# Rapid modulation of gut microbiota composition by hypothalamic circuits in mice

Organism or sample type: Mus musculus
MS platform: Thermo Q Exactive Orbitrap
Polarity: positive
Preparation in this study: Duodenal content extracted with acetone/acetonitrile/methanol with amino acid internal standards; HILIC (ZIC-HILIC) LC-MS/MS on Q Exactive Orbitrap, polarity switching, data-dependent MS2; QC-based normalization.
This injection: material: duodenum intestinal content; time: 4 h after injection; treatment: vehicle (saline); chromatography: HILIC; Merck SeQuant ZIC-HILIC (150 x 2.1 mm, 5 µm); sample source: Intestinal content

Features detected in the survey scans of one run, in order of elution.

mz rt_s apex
281.1062 324 3.6e4
147.0764 324 3.5e4
216.1957 324 3.4e4
151.0614 327 1.5e6
180.1017 327 1.0e6
200.1644 327 8.2e5
240.1954 327 2.9e5
453.3434 327 2.1e5
345.1303 327 1.8e5
203.1177 327 1.5e5
218.1286 327 9.1e4
128.1433 327 8.8e4
194.0481 327 8.5e4
163.1228 327 8.1e4
125.1073 327 5.9e4
343.1972 327 5.4e4
442.3518 327 5.2e4
210.1487 327 4.4e4
209.1284 327 4.4e4
195.1492 327 3.7e4
248.1755 327 3.6e4
162.1024 330 9.3e5
358.2947 330 7.6e5
170.1174 330 5.9e5
356.2790 330 4.6e5
235.1438 330 1.2e5
458.3623 330 6.1e4
230.1175 330 6.1e4
202.1800 330 4.8e4
74.0965 333 8.7e5
204.1130 333 6.3e5
114.0913 333 3.7e5
154.1225 333 2.9e5
83.0404 333 2.5e5
366.2636 333 1.5e5
444.3314 333 1.5e5
159.1239 333 1.2e5
328.2478 333 1.1e5
188.1280 333 9.2e4
106.0524 333 8.4e4
